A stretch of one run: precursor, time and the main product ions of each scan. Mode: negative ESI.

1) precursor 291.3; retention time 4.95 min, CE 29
vs (60-100%):
161.0
m (5-25%):
100.8,112.9,158.9
w (0-5%):
97.0,124.9,142.8

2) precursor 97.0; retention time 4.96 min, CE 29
vs (60-100%):
96.8
w (0-5%):
52.7

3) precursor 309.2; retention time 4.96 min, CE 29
vs (60-100%):
291.3
s (25-60%):
247.2
m (5-25%):
155.0,171.0,193.2,248.3,265.2,273.2,292.3
w (0-5%):
137.0,201.0,209.2,211.1,266.2

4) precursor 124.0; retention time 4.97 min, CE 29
vs (60-100%):
123.8
s (25-60%):
61.6,90.7
m (5-25%):
79.2,79.8,96.9
w (0-5%):
91.9,103.9,109.1

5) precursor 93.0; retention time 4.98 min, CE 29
vs (60-100%):
92.7
w (0-5%):
73.9

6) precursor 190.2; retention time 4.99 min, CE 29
vs (60-100%):
190.2
m (5-25%):
189.4

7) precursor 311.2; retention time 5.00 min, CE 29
vs (60-100%):
293.2
m (5-25%):
138.9,171.1,211.1,294.3
w (0-5%):
172.1,193.1,275.2

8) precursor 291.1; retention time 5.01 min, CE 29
vs (60-100%):
273.2
s (25-60%):
165.1,247.2
m (5-25%):
248.2,274.3
w (0-5%):
166.1

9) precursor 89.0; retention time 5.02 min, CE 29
vs (60-100%):
88.8
w (0-5%):
59.0,70.9

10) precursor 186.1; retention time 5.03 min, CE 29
vs (60-100%):
166.8
s (25-60%):
123.9,124.8,146.8,148.0,165.8,167.9
m (5-25%):
88.6,89.8,90.8,91.8,92.9,116.0,116.9,121.9,122.8,125.9,135.0,139.8,141.0,141.9,145.9,148.9,153.0,153.9,155.0,168.9,185.9
w (0-5%):
87.8,104.0,110.6,120.8,133.8,143.0,155.8,170.7

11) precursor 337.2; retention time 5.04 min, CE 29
vs (60-100%):
140.9
s (25-60%):
122.9,319.1
m (5-25%):
125.0,194.9
w (0-5%):
105.0,110.9,136.9,217.0

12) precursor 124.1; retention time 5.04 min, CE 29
vs (60-100%):
123.9
s (25-60%):
61.9,79.6
m (5-25%):
90.8
w (0-5%):
58.9,59.9,80.6,92.8,104.9

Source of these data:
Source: Nicotiana tabacum
Preparation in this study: Lyophilized leaf (6 mg) extracted in methanol with recovery standards on a MicroLab STAR system; split for LC and GC. LC-MS on Thermo LTQ in positive and negative ion modes.
This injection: material: leaf; method: LC-MS negative ion mode, Thermo LTQ; strain: White Burley
Study: M-CMV infected Nicotiana tabacum
Accession: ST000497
